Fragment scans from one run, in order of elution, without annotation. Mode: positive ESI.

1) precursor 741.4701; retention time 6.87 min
117.0940 37
180.1043 41
199.0957 37
315.1795 38
319.2258 85
339.2206 53
343.2247 38
355.1925 41
357.2567 30
359.2032 38
367.2339 33
375.1944 36
375.2915 47
389.2663 35
452.2590 32
579.3328 100
655.3299 31
683.4238 49
739.4666 43

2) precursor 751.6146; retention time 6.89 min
135.1167 9
147.1171 6
149.1321 6
161.1316 9
175.1479 7
195.1361 7
215.1771 4
229.1567 4
249.1832 5
261.1841 4
275.2000 5
321.2590 7
323.2747 5
339.2681 33
340.2704 9
341.2835 6
357.2782 100
358.2823 26
359.2917 18
360.2984 4
375.2889 45
376.2915 12

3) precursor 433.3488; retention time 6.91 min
107.0851 3
121.1007 2
133.1007 3
135.1151 3
145.1007 4
147.1161 11
149.0941 2
151.0738 2
159.1164 7
161.1318 16
173.1329 5
187.1488 2
213.1626 2
255.2103 100
256.2138 22
257.2188 2
273.2210 71
274.2236 14
275.2264 2
357.2758 5
415.3204 10
416.3240 3

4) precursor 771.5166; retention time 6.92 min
339.2672 1
357.2814 5
358.2822 1
397.2715 100
398.2744 26
399.2788 4
449.2579 3

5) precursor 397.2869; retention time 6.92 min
105.0679 61
109.0985 70
121.1005 80
123.0398 35
134.9766 37
135.1147 63
145.1036 45
149.1311 100
151.1130 42
155.0685 51
161.1299 97
175.1449 88
187.1474 44
189.1672 40
191.1486 35
195.1380 46
207.0544 56
213.1650 55
229.1995 37
350.3445 41
359.2947 44
395.3681 37

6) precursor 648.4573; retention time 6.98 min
103.0383 100
121.0648 18
131.0714 29
133.0838 18
147.0639 22
147.0787 25
163.0952 10
165.0912 26
175.0948 21
177.1099 10
191.0889 14
207.1171 10
209.1161 20
235.1248 11
245.1837 11
247.2046 86
248.2092 15
273.2204 12
291.2316 62
292.2396 20
335.2561 14
595.3845 10

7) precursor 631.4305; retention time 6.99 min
87.0418 18
93.0708 9
103.0367 66
121.0637 25
122.0667 11
133.0622 10
133.0881 14
135.0807 17
147.0628 19
147.0775 15
163.1092 23
165.0895 34
179.1049 10
191.0948 13
193.1071 11
247.2060 100
248.2137 9
261.2231 12
291.2283 48
292.2364 20
599.1989 9
629.3473 11

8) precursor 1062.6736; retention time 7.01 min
104.0890 68
104.1064 100
143.0742 37
155.0671 83
185.0859 41
524.3690 89
525.3661 44
546.3547 97
557.2646 44
594.3112 40
644.0115 38

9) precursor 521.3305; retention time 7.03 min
86.0969 2
104.1060 14
124.9999 3
184.0731 100
222.0587 4
258.1099 3
341.3036 2
447.2875 1
463.3031 2
468.3251 1
506.3554 2

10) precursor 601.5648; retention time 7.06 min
121.1006 8
125.0948 8
135.1161 16
139.1110 13
149.1321 18
153.1271 15
163.1479 15
167.1430 14
177.1634 14
181.1582 17
185.1539 9
191.1792 12
195.1739 15
199.1694 10
209.1894 11
213.1854 9
247.2423 72
248.2456 14
265.2525 100
266.2556 20
283.2628 62
284.2673 14

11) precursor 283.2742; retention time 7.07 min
81.0686 13
91.0532 17
93.0690 58
95.0844 68
97.0637 37
97.0998 30
105.0689 11
107.0843 100
109.1002 53
111.0802 29
111.1154 12
121.1001 90
123.1170 13
125.0951 26
135.1163 86
139.1111 23
149.1317 62
153.1277 15
163.1487 20
177.1640 17
191.1786 15
247.2427 17

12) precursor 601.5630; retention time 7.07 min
121.1002 9
125.0954 10
135.1159 17
139.1109 16
149.1319 20
153.1269 16
163.1477 18
167.1427 14
177.1632 16
181.1580 16
185.1530 9
191.1788 15
195.1741 15
199.1689 10
209.1897 12
213.1848 10
247.2420 76
248.2452 14
265.2523 100
266.2559 21
283.2628 67
284.2663 15

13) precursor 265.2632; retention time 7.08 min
79.0523 13
81.0693 27
91.0517 32
93.0698 58
95.0852 100
97.0642 42
97.1001 29
107.0835 73
108.0879 14
109.0998 65
111.1174 20
121.0999 86
123.1146 17
125.0961 13
135.1165 66
139.1119 11
149.1314 40
163.1468 10
177.1637 18
191.1794 16
247.2404 29
248.2461 19

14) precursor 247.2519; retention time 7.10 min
79.0522 9
81.0687 21
91.0519 26
93.0496 9
93.0696 100
94.0724 14
95.0833 40
105.0684 16
106.0727 9
107.0851 89
108.0896 9
109.1000 25
119.0857 16
121.0999 91
123.1186 10
135.1151 50
149.1320 51
161.1311 9
163.1490 18
177.1637 9
191.1765 21
205.1967 11

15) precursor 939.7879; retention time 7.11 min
339.2207 12
340.2244 2
357.2313 48
358.2343 9
359.2355 1
375.2414 21
376.2454 4
380.2465 1
639.4855 100
640.4886 37
641.4916 8
642.4935 1

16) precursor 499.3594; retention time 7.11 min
137.0584 1
155.0096 2
177.0930 2
187.0727 6
227.1058 1
293.2090 1
317.2421 7
318.2506 2
335.2556 100
336.2584 23
337.2668 5
339.2363 2
342.3113 2
410.3046 1
479.3222 2
480.3209 11
481.3264 47
482.3282 14
483.3477 2
497.3343 4
497.3648 4

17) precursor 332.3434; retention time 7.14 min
91.0532 50
92.0579 3
93.0675 3
107.0847 2
119.0860 4
147.1173 2
149.0957 2
151.0759 4
177.0862 3
205.0796 2
240.2680 100
241.2733 19
242.2735 3

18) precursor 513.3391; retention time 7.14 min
95.0816 2
96.0912 2
97.1006 1
98.9828 9
109.0941 2
137.1301 1
153.0959 1
155.0108 10
157.1026 1
173.0187 4
204.0470 1
212.1191 1
229.0428 2
247.0570 5
267.2688 3
278.1129 2
283.2621 1
285.2818 2
341.3033 100
342.3081 22
343.3105 4
511.3363 1

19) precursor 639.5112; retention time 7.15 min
155.0705 2
179.1230 2
235.1326 2
321.2075 7
322.0882 1
322.2079 3
339.1480 2
339.2199 64
340.2249 9
341.2303 3
355.1909 2
357.1751 4
357.2308 100
358.2358 21
359.2251 2
360.1677 2
362.2357 2
375.2402 43
376.2514 3
380.2480 5
514.3550 2
637.1061 3

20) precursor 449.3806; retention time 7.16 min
107.0843 1
112.9967 3
137.0946 2
149.0948 2
150.0640 3
151.0749 100
152.0788 10
165.0908 10
167.0696 1
173.0940 2
177.0908 13
178.0996 3
181.1018 1
187.1112 1
189.0891 1
189.1234 2
191.1062 44
192.1084 4
203.1052 2
205.1224 16
412.3316 3
430.3463 2

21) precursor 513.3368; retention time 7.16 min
95.0859 4
97.1015 2
98.0991 2
98.9843 12
104.1066 2
109.1008 3
125.1314 2
155.0106 12
173.0220 9
211.0409 2
229.0448 2
237.1206 2
247.0593 4
249.2503 2
285.2776 3
339.2370 2
341.3043 100
342.3069 23
343.3152 5
357.2322 3
453.2986 2
511.3419 2

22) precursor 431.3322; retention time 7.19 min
145.0992 3
147.1170 5
151.0766 6
157.1002 3
159.1180 3
161.0941 2
161.1320 24
162.1346 4
171.1177 3
177.0913 12
199.1466 3
201.1611 4
211.1535 3
213.1633 4
253.1943 31
254.2008 5
271.2057 100
272.2081 18
289.2157 13
355.2635 6
413.3050 13
414.3058 3

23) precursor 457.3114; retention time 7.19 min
107.0838 15
119.0841 8
133.0974 12
137.0937 21
147.1161 10
149.0955 14
155.0868 7
161.1260 10
165.0688 15
165.0905 100
175.1373 9
182.1201 9
185.1344 8
201.1609 8
205.1577 9
255.2077 8
321.2769 35
322.2830 13
339.2286 10
454.2892 9
455.3102 12
455.3430 10

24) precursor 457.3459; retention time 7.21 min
92.0530 13
119.0808 12
121.0985 14
123.1146 11
133.1001 12
137.0576 16
145.1058 13
149.0949 19
161.1318 23
165.0891 100
177.0888 15
189.1665 12
199.0764 13
211.0262 13
217.0948 14
271.2044 19
289.1737 13
321.2737 68
333.1910 12
339.2202 23
455.2814 29
455.3290 20

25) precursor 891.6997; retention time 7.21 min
155.0704 1
321.2828 2
417.3344 2
455.3134 3
456.3214 18
457.3282 100
458.3317 26
459.3324 6
889.6552 2

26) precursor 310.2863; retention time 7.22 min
93.0741 4
94.0618 6
96.0421 6
109.0523 4
110.0591 25
119.0877 4
133.1056 4
150.9451 4
164.9849 4
193.1220 4
218.8674 6
220.1652 4
223.1889 4
236.1995 7
241.8798 5
250.2166 6
259.1160 4
264.2693 27
265.2733 4
292.2655 100
293.2649 17

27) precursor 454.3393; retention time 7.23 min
121.0975 12
137.0585 100
138.0590 24
145.1060 12
147.1104 15
149.0954 23
157.1016 12
161.1365 14
173.1326 14
175.0784 12
177.0889 22
207.1007 28
211.1457 13
213.1192 13
215.1790 17
217.1558 12
271.2070 37
289.2140 34
321.2756 32
339.2257 20
417.3388 14
418.3422 14

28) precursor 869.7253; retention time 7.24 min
137.0595 26
177.0910 19
191.1019 12
203.1064 8
207.1052 13
239.0924 8
273.1776 9
399.3250 10
400.3277 9
405.2404 9
410.3503 9
411.3571 8
417.3358 100
418.3336 28
419.3427 13
434.2518 8
435.2463 11
437.1880 41
441.3339 9
455.3264 12
457.3197 19
487.3848 11

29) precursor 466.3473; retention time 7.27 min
84.0781 2
98.9828 2
109.1000 1
121.1008 2
149.0975 2
155.0085 6
164.0844 1
165.0905 15
166.0916 2
266.2836 1
294.3148 100
295.2736 1
295.3187 21
296.3252 3
305.2477 2
312.3262 19
313.3260 4
392.2948 8
448.3173 3
449.3244 1
463.3047 4
464.3075 2

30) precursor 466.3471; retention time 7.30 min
98.9828 1
142.0255 1
155.0098 5
165.0905 4
294.3149 100
295.3182 22
296.3209 2
312.3260 23
313.3282 5
392.2927 6
448.3230 3
449.3230 1

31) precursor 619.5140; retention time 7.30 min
289.9437 6
290.9283 4
291.9402 3
309.9522 3
321.2400 100
322.2434 20
331.9510 7
349.9667 3
351.9620 7
353.9531 5
373.9654 4
393.9694 21
395.9694 3
413.9761 11
415.9738 10
455.9881 15
457.9830 5
475.9936 17
477.9884 33
540.0054 83
541.0090 6
558.0173 29

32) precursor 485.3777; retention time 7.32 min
143.0576 5
145.9965 7
150.1268 6
161.1358 10
168.0951 5
176.9928 17
186.0641 5
187.0768 9
189.1664 6
195.0073 7
213.0867 9
228.9757 6
321.2780 100
322.2782 27
323.2833 5
341.3086 5
343.2216 6
445.2700 19
482.3185 6
483.3441 10

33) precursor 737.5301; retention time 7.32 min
121.1022 38
135.0815 39
135.1169 48
187.0386 91
199.1024 43
276.1647 38
282.2808 39
321.2363 100
436.3293 65
437.2070 46
437.2600 73
437.3430 40
441.2530 40
441.2784 72
455.1208 49
485.3587 47
622.0361 40
735.4905 63

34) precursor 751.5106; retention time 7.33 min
82.0717 45
169.0832 43
321.2424 100
455.3449 55
470.2787 47
693.4528 47
749.3872 49

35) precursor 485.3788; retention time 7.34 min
135.0386 3
135.1126 4
159.0917 3
160.0770 3
161.1296 3
165.0890 6
177.0897 3
187.0702 5
188.0673 12
207.1331 5
223.0962 2
227.0987 5
257.1492 3
271.2070 2
321.2772 100
322.2781 16
323.2816 3
430.2714 3
445.2660 3
483.2541 3
483.3421 12

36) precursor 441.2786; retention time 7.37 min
105.0668 8
133.0952 9
137.0588 14
149.0934 8
151.0781 14
157.0992 7
159.1129 10
165.0921 47
166.0895 9
174.0983 7
177.0939 7
177.1651 7
187.0365 100
187.1479 6
189.1633 17
201.1650 10
205.1198 7
213.1601 7
229.1977 9
242.0609 7
277.2177 8
339.2265 7

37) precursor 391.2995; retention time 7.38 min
109.0642 4
109.1000 2
121.0652 3
137.0588 100
138.0621 9
149.0949 5
151.0751 3
161.0956 5
163.0743 17
164.0824 3
165.0908 21
173.0947 2
175.0755 2
175.1129 3
177.0614 2
177.0907 68
178.0924 10
189.0891 3
191.1062 32
192.1102 5
205.1214 2
373.2766 2

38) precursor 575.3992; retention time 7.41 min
137.0527 6
145.0364 5
221.1577 5
353.2185 6
487.3031 5
517.3701 100
518.3746 23
573.2618 7
573.3890 8

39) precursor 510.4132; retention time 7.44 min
86.0947 9
87.1013 3
97.0998 3
103.0354 2
104.1061 57
105.0666 3
105.1083 3
109.1020 4
124.9986 34
133.0972 3
155.0097 4
166.0576 3
181.0268 9
184.0733 100
185.0747 7
186.0736 4
201.1273 3
239.1191 3
240.1016 11
265.1456 3
283.2627 3
508.3724 17

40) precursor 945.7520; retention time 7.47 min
321.2723 5
483.3433 5
484.3528 100
485.3583 98
486.3619 18
487.3640 3

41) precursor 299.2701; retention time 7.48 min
81.0691 31
91.0530 34
93.0693 22
95.0845 100
97.1008 19
105.0696 33
107.0858 59
109.0992 94
119.0842 40
121.1012 29
123.1151 74
133.1006 70
135.1151 22
137.1319 25
141.1256 51
147.1166 41
175.1487 26
181.1580 16
183.1730 17
245.2273 28
253.2532 26
263.2355 18

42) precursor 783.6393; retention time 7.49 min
184.0737 2
321.2419 1
321.2775 5
483.3427 5
484.3518 51
485.3592 100
486.3635 29
487.3655 4

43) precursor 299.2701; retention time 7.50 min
81.0691 28
91.0525 21
93.0687 14
95.0843 100
97.1006 17
105.0687 37
107.0854 62
109.1002 82
119.0847 19
121.1008 19
123.1160 66
133.1009 37
135.1163 18
137.1315 13
141.1264 58
147.1167 27
161.1310 14
169.1597 14
183.1738 14
235.2422 19
245.2300 16
253.2517 18

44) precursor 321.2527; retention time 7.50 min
97.0993 43
105.0677 40
109.1016 39
123.0806 39
143.0346 55
151.1116 73
161.1057 45
161.1284 61
165.0908 49
179.0591 41
193.0777 60
193.1265 54
199.0611 38
205.0765 100
207.0801 49
215.0884 40
217.0757 40
217.1115 66
231.0536 46
234.1166 42
235.0869 54
235.1247 51

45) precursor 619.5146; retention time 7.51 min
321.2397 100
322.2430 22
323.2456 2
540.0063 2

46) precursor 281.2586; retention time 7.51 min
79.0526 23
81.0686 46
91.0537 45
93.0698 23
95.0848 100
97.0649 7
97.0998 9
105.0688 59
107.0849 52
108.0889 9
109.0997 74
110.1040 7
119.0850 24
121.1000 16
123.1160 38
133.0995 38
135.1155 13
137.1335 7
141.1272 7
147.1168 15
161.1316 13
245.2274 9

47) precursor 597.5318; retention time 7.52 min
97.1003 4
109.1002 4
111.1160 4
123.1161 7
133.1005 3
141.1266 29
142.1302 3
161.1318 3
165.1276 3
179.1427 4
193.1589 3
235.2418 5
245.2265 15
246.2298 3
253.2524 23
254.2563 5
263.2367 18
264.2406 3
281.2474 24
282.2507 5
299.2579 100
300.2610 19

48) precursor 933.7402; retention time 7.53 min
337.2055 5
355.2153 24
356.2198 5
373.2263 13
374.2302 2
635.4550 100
636.4587 36
637.4611 8

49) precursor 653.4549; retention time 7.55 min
189.0054 10
203.0234 8
215.0584 25
217.0520 8
271.0841 16
273.0793 7
284.0924 8
289.0959 18
291.0929 4
297.0976 4
298.1037 4
299.1156 11
353.1755 13
355.1771 8
370.1862 6
371.1882 100
372.1902 22
373.1886 47
374.1904 11
375.1830 18
391.1988 12
393.1968 6

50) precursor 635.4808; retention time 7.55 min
321.2391 4
322.2418 1
337.1067 2
337.1640 1
337.2062 19
338.2076 4
355.2149 100
356.1795 1
356.2185 18
357.2183 3
373.2264 48
374.2326 7
375.2277 2
378.2337 2

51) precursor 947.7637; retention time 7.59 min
321.2760 3
483.3438 3
484.3525 90
485.3585 100
486.3625 24
487.3665 4

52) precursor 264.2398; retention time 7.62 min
81.0326 24
86.0972 21
95.0471 15
95.0844 22
105.0657 20
109.1014 14
112.0763 36
113.0724 20
119.0879 14
122.0925 15
134.1016 18
138.0919 100
147.1182 21
164.1063 16
165.1140 16
179.1405 29
180.1343 21
236.2354 41
241.0878 31

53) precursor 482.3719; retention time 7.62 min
137.0947 4
161.1022 2
161.1309 2
165.0909 46
166.0976 7
186.0669 4
187.0751 3
187.1507 3
197.1131 2
203.1048 2
205.1181 2
227.1005 2
242.1625 3
251.1713 3
257.0703 2
271.0480 2
319.2058 2
321.2758 100
322.2811 14
324.2068 2
337.2052 2
423.2495 2

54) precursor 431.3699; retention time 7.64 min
95.0851 5
105.0733 3
123.0805 6
135.0808 4
135.1166 4
137.0922 4
151.0756 100
152.0803 8
161.1316 5
165.0910 6
173.0950 4
177.0911 29
178.0957 3
185.0967 3
189.0910 6
191.1049 14
192.1112 3
203.1057 22
205.1254 4
217.1231 6
231.1362 3
413.3467 4

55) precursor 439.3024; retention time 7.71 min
105.0641 7
111.0759 5
135.1138 10
138.1337 5
147.1171 12
148.1217 6
149.0876 5
149.1311 7
151.0778 5
161.1369 8
165.0459 5
165.0901 100
166.0949 6
171.1183 6
187.1463 11
199.1442 5
205.1266 15
215.1800 8
275.1981 45
367.1967 6
399.2362 5
437.1711 5

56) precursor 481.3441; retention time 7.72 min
109.1015 5
119.0862 3
124.0801 3
135.0823 3
135.1084 2
137.0972 5
137.1310 2
149.0977 8
150.0990 2
155.0117 4
165.0905 100
165.1275 2
166.0935 17
186.0675 3
191.1059 4
205.1217 5
315.2246 4
317.2461 15
321.1920 3
321.2353 3
321.2779 52
382.2964 5

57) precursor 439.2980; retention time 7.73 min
95.0872 4
109.0261 5
109.1025 12
137.0959 4
137.1309 4
147.1181 4
159.1194 5
161.1297 8
163.1483 5
165.0913 100
166.0879 10
175.1073 5
177.1659 5
185.0098 4
197.1377 4
205.1233 10
213.1684 5
229.1212 4
258.1369 4
275.1985 45
276.1972 6
317.2045 6

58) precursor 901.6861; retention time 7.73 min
165.0874 7
275.1997 4
321.2733 3
434.3278 3
435.3272 6
437.1942 16
438.1905 10
438.2753 48
439.1506 2
439.2815 81
440.2834 19
441.2408 3
441.2895 7
442.2950 4
468.3190 2
483.3416 2
483.3935 3
484.3532 34
485.3619 100
486.3615 29
487.3610 7
527.2977 2

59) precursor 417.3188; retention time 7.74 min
95.0801 1
107.0861 1
109.0657 7
123.1122 2
133.0999 1
135.1155 2
137.0588 100
137.0949 3
138.0609 8
159.1171 1
163.0749 4
163.1094 1
165.0906 26
166.0933 3
177.0910 11
191.1081 6
195.1325 1
203.1048 2
205.1272 3
209.1470 1
215.1823 1
319.1559 1

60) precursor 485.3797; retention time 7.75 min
81.0739 2
135.1201 2
165.0966 6
166.0942 3
181.1099 2
187.0757 7
189.1563 2
205.0643 2
206.1286 2
321.2770 100
322.2786 23
323.2732 3
483.3031 2
483.3481 6
483.3841 4

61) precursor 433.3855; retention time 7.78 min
95.0841 2
107.0846 2
121.1012 2
123.0835 3
123.1102 1
137.0599 3
147.0639 2
151.0748 100
152.0790 10
163.1467 1
173.0929 1
175.0048 1
177.0898 8
189.0930 1
191.1061 18
192.1066 1
197.0084 1
205.1232 16
217.1228 1
235.0200 1
255.2116 2
317.2014 2

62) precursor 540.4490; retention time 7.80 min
84.0770 2
102.0904 10
123.0951 2
123.1158 17
124.1189 2
128.1052 3
135.1181 2
220.0437 2
241.1405 2
259.0000 2
282.2822 2
283.2641 54
284.2644 4
300.2907 3
311.2897 3
340.3204 100
341.3241 22
366.3354 3
413.3741 2
422.4064 3
483.3237 2
522.3096 2

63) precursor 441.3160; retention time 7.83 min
95.0833 13
119.0881 12
123.1152 13
135.1145 17
137.0925 13
146.1079 14
149.0956 62
149.1323 13
159.1140 18
165.0907 100
175.1513 12
177.1671 17
187.1437 12
189.1643 42
191.1403 13
191.1829 15
201.1256 13
201.1687 22
203.1811 16
213.1334 15
215.1860 11
219.1756 23

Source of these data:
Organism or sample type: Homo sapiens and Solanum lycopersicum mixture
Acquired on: maXis
Extract: 70/30 methanol/water, SPE Oasis HLB
Serum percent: 0
Material: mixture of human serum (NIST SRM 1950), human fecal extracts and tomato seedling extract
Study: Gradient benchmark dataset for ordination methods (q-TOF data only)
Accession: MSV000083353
